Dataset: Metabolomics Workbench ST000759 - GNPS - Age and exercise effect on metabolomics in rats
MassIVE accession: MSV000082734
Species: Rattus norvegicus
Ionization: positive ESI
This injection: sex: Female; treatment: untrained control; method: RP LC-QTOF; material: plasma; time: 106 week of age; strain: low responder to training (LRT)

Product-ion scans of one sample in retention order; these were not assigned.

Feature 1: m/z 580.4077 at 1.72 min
104.108|22  184.073|116  504.343|70  522.354|1000  580.406|148

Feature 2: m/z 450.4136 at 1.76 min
59.064|20  88.113|594  147.084|14  159.023|11  363.203|11  365.097|11  391.269|26  402.224|17  432.271|63  433.143|97  433.159|89  433.225|48  433.320|6  450.414|1000

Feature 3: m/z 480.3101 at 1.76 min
62.061|20  104.109|41  125.002|57  155.006|20  181.027|27  184.074|31  198.048|22  228.999|22  231.006|21  240.095|23  265.255|38  283.176|24  308.292|66  319.188|21  339.289|1000  419.253|75  427.344|28  427.361|79  445.356|46  462.300|386  478.784|36

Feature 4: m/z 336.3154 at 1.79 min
57.072|16  81.071|10  89.061|240  95.086|16  107.072|17  109.102|10  123.118|11  133.087|82  147.117|11  149.131|11  151.096|1000  169.160|11  175.148|13  301.290|63  319.286|623  336.319|674

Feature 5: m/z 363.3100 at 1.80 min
57.076|18  59.063|12  71.090|10  84.081|22  89.061|81  133.085|83  172.995|11  177.113|22  195.122|364  198.971|11  225.922|15  229.060|12  242.987|13  251.047|116  276.176|13  280.232|14  301.204|18  302.256|14  303.038|11  303.180|11  303.217|1000  303.258|25  304.221|58  345.304|11  363.305|583

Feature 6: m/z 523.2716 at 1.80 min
86.098|43  104.108|230  105.111|63  125.000|61  184.073|1000  185.076|278  258.109|24  340.294|52  446.272|27  505.347|578  521.694|37

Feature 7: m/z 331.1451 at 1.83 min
91.055|22  92.060|20  98.984|41  119.090|15  149.022|37  150.029|27  176.987|23  205.100|70  220.124|589  222.135|16  223.143|17  223.152|24  223.165|12  225.067|13  234.144|28  235.147|1000  237.168|27  252.994|14  254.994|19  281.108|17  313.134|134  314.144|57  331.142|213

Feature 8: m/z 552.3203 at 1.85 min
88.113|329  119.091|21  235.147|30  237.159|14  237.173|20  299.155|6  319.192|27  331.154|18  445.013|7  451.172|11  492.152|80  494.327|11  550.578|29  552.316|1000

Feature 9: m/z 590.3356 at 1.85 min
100.113|53  147.022|19  165.031|23  183.041|75  215.087|13  229.002|214  309.235|16  310.250|14  327.290|24  379.109|67  407.258|15  417.169|13  435.168|1000  451.191|20  473.265|113  491.231|197  531.247|49  532.335|282

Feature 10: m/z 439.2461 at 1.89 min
135.082|15  207.103|13  263.126|20  319.195|1000  320.201|17  379.215|102  379.251|33  439.248|189

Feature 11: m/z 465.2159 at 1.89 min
119.086|102  131.086|49  143.085|25  147.020|28  149.050|26  165.035|20  167.064|39  197.074|76  205.103|22  208.123|18  209.130|19  213.052|62  220.126|275  222.142|26  223.147|112  225.068|46  235.147|1000  236.155|27  237.165|214  259.013|111  281.109|69  295.126|18  299.119|59  313.133|124  331.146|437  345.210|31  405.198|45  465.220|216

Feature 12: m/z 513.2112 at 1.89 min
184.073|24  185.077|13  186.075|21  250.984|11  393.177|15  457.151|1000  495.354|22  513.214|394

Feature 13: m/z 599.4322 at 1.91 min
104.108|14  179.106|21  184.070|18  219.170|17  297.239|35  319.194|1000  337.205|28  346.180|20  364.186|22  459.257|31  470.223|64  492.344|22  494.342|17  510.354|45  511.362|90  512.361|190  526.277|15  526.303|12  539.341|15  597.538|28  599.435|816

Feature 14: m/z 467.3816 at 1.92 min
59.064|233  100.113|6  114.068|19  225.074|18  235.146|18  236.160|37  239.170|23  309.238|8  319.192|67  320.199|16  332.138|22  333.142|16  336.317|17  342.275|22  404.357|12  407.228|30  407.265|24  467.381|1000

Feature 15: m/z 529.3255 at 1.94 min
86.098|9  89.062|13  104.107|78  133.088|15  134.090|8  162.947|12  184.073|9  240.097|10  309.215|12  316.946|17  327.289|36  328.201|21  329.203|39  329.217|13  330.210|24  433.190|17  433.278|11  445.192|15  445.210|13  473.123|114  489.218|12  492.273|28  492.344|113  499.787|50  512.386|12  512.419|18  525.181|15  529.325|1000

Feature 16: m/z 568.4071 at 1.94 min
104.108|27  184.073|139  492.343|76  510.354|1000  568.406|150

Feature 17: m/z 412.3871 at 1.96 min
59.063|449  83.086|29  88.114|24  100.113|107  137.131|7  164.108|5  325.293|8  353.232|16  353.323|43  394.342|38  412.390|1000

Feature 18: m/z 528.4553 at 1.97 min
89.060|218  90.063|56  133.086|353  134.089|126  135.090|87  177.111|143  178.113|106  179.118|59  221.140|33  222.142|35  239.149|42  285.184|57  327.202|424  328.204|866  329.207|1000  455.132|50  469.271|77  510.389|59  511.191|44  511.409|463

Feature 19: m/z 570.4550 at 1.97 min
89.061|79  133.086|173  177.112|107  184.073|7  221.138|31  239.149|9  265.164|18  283.176|25  327.201|37  353.215|8  371.227|655  511.277|47  511.351|9  512.360|48  540.321|7  553.429|118  568.643|14  570.454|1000

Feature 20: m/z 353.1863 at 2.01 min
55.057|14  57.072|9  67.057|6  81.072|11  83.051|74  95.086|9  109.100|5  123.116|6  147.081|13  147.116|39  159.019|28  211.053|17  215.081|10  297.126|9  301.293|6  308.307|6  318.286|12  319.296|16  336.298|161  353.187|1000

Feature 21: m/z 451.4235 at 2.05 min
83.085|41  100.113|236  137.139|16  148.119|10  163.107|15  187.150|10  223.050|11  224.051|17  280.118|19  295.192|20  317.279|27  321.026|10  322.033|20  334.313|14  335.293|209  352.320|1000  378.084|22  378.102|11  391.152|11  391.202|11  391.285|40  409.332|12  433.141|12  433.162|16  433.341|12  434.156|968  451.425|797

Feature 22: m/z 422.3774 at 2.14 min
59.066|11  88.114|20  89.062|27  109.106|11  127.110|20  133.085|55  149.025|15  195.122|201  239.150|43  240.153|16  255.230|28  315.005|12  362.229|118  377.326|125  387.288|20  387.322|27  405.257|87  405.307|7  422.383|1000

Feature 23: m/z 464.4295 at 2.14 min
88.077|9  88.113|746  171.135|46  207.032|14  223.064|14  282.049|27  292.297|208  310.309|145  327.037|12  341.014|12  346.212|18  381.230|19  390.270|60  446.302|114  447.099|20  447.323|20  464.431|1000

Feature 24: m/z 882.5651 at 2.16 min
119.087|16  120.091|20  133.085|30  195.122|372  350.333|30  352.326|35  374.294|23  377.326|742  394.353|1000  512.199|19  531.266|47  531.283|35  532.275|144  533.278|122  546.345|95  549.302|73  550.304|53  553.251|18  554.266|28  570.231|20  625.316|21  626.311|68  626.350|19  626.442|21  822.542|71  822.571|29  822.598|29  882.557|395

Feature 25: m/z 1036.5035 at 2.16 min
119.086|27  263.126|13  307.116|25  397.198|59  411.177|28  489.216|12  531.272|1000  546.347|36  547.269|56  547.353|47  548.296|496  1036.504|542

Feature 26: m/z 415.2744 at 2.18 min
119.086|11  295.194|1000  313.204|24  355.216|139  355.249|60  415.280|269

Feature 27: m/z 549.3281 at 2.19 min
119.086|292  120.089|113  133.065|62  134.068|22  235.149|13  236.150|15  263.127|73  264.131|58  307.118|25  308.120|23  321.029|10  377.091|41  397.199|37  398.202|107  411.179|22  412.184|59  433.155|21  489.213|62  490.287|31  531.272|20  532.275|1000

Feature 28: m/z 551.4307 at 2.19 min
119.086|73  120.088|65  133.065|29  134.068|16  184.073|29  237.165|21  238.167|12  264.129|18  265.124|12  295.193|1000  298.140|13  310.133|12  313.204|26  322.034|16  379.099|13  399.203|24  400.222|11  413.191|19  414.184|15  435.161|16  490.221|11  491.221|48  506.366|23  507.359|14  522.262|16  533.281|19  534.281|604  551.430|680

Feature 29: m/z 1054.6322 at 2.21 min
184.073|59  506.359|19  524.369|1000  546.349|19  1054.632|222

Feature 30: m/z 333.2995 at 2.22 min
89.063|319  119.088|106  133.088|84  149.058|89  151.096|1000  195.029|34  250.118|153  273.103|160  305.161|169

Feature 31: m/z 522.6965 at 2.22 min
86.101|80  104.112|221  124.998|131  166.068|48  184.074|1000  339.291|23  504.340|271

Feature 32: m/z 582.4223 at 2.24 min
104.108|17  184.074|185  506.361|70  524.370|1000  582.423|148

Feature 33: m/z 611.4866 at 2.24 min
104.108|13  184.073|176  295.195|229  506.361|61  524.370|1000  551.435|219  611.481|65

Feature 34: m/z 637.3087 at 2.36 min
104.108|54  177.928|12  184.071|29  184.085|12  195.945|9  251.964|9  297.019|8  321.214|8  393.091|15  444.171|22  462.191|49  474.190|27  506.358|114  518.222|11  521.264|174  522.684|6  524.371|291  525.170|24  525.369|6  550.384|32  577.291|229  577.454|23  581.231|31  581.251|14  619.275|7  619.315|7  628.888|7  637.312|1000

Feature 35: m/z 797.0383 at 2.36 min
104.108|23  184.072|51  487.279|148  506.358|56  524.371|704  546.352|1000  627.473|13  797.035|358

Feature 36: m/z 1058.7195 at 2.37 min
487.280|14  506.359|9  524.370|154  525.374|8  538.388|10  546.350|87  627.469|9  797.034|8  1047.730|735  1058.716|1000

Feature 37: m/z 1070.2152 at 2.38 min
104.109|12  341.303|13  487.280|240  488.282|28  538.385|12  546.352|915  547.356|230  805.029|29  1067.292|12  1070.216|1000

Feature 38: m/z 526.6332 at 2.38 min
60.083|17  86.098|51  87.101|18  104.108|267  105.111|112  106.113|29  125.000|71  127.004|16  166.062|21  184.074|1000  185.076|491  186.078|359  258.110|19  259.113|21  260.114|16  341.304|20  342.310|33  343.311|77  449.293|37  506.363|30  508.366|827  524.699|53

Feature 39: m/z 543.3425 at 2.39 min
86.098|6  104.108|71  162.946|15  184.074|7  240.100|12  316.950|8  323.226|10  341.303|33  373.193|5  447.219|12  447.286|9  459.216|38  503.243|15  504.803|10  506.289|28  506.357|141  513.805|54  541.616|10  543.343|1000

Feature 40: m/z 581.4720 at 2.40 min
59.061|12  59.066|16  184.068|8  184.074|13  337.021|6  341.300|35  341.312|36  443.245|12  459.214|16  460.227|44  464.309|20  482.324|136  487.274|89  521.273|94  521.303|9  524.353|23  524.376|118  525.186|13  562.312|13  581.472|1000

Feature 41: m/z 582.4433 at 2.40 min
104.108|24  184.073|111  506.359|79  524.370|1000

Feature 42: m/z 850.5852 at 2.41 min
104.108|9  465.234|149  487.277|115  509.259|6  546.350|583  568.329|72  850.585|1000

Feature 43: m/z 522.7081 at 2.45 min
86.100|28  88.113|1000  104.107|63  124.998|21  132.133|34  136.931|39  184.073|378  192.956|38  341.309|20  403.185|49  403.208|59  459.218|388  460.214|113  477.226|91  477.245|48  483.282|41  491.792|109  491.820|25  492.289|117  492.318|35  500.785|36  500.806|49  501.299|88  504.340|163  505.249|44  506.360|100  507.348|43  520.278|50

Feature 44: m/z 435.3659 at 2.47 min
88.112|65  89.062|146  100.132|17  102.127|35  133.088|108  218.155|51  229.009|117  239.146|781  335.268|126  336.186|126  336.210|126  352.160|161  352.207|323  354.328|130  375.220|67  375.241|133  435.360|1000

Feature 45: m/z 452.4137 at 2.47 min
89.061|147  133.086|245  151.097|25  177.112|70  195.124|36  239.149|1000  435.368|479

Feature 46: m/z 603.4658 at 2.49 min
59.064|24  100.114|27  101.111|12  104.107|10  184.074|16  236.213|12  321.210|985  339.221|29  377.085|11  395.182|39  433.151|54  433.179|12  434.158|76  483.174|40  487.288|23  501.176|13  521.187|36  541.216|18  542.213|28  542.236|18  543.189|12  543.223|18  543.364|14  544.343|18  586.351|14  603.466|1000

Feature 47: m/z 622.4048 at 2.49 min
86.098|7  104.108|33  162.948|10  184.073|211  447.222|20  459.215|30  503.238|15  506.288|44  524.379|9  562.208|13  562.317|86  622.404|1000

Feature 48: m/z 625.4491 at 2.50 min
59.062|117  60.089|11  88.114|20  89.116|10  104.107|91  184.074|87  219.166|31  309.210|19  343.199|20  401.122|15  459.234|12  504.285|16  506.353|67  521.265|12  524.371|1000  525.382|29  526.357|13  526.382|17  538.377|51  538.397|62  563.324|150  565.292|22  565.323|30  565.444|32

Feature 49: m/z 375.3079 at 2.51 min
59.064|24  71.052|26  83.049|38  88.113|63  95.091|10  97.080|61  101.064|31  256.969|75  292.164|106  315.228|396  357.304|1000  358.315|293

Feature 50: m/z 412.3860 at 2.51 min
59.063|364  88.079|16  88.112|83  100.114|259  102.132|13  198.130|12  208.170|25  214.178|38  256.229|7  335.291|48  352.320|8  352.334|25  376.320|42  377.326|34  395.256|104  395.353|26  412.389|1000

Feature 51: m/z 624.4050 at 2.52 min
59.064|108  88.113|47  104.109|9  184.073|105  185.075|6  186.083|12  259.013|21  457.348|18  503.209|19  503.249|29  506.287|148  508.286|29  508.304|29  520.183|29  525.362|10  525.375|29  525.389|10  562.313|237  564.166|51  564.298|41  564.332|20  622.436|21  624.407|1000
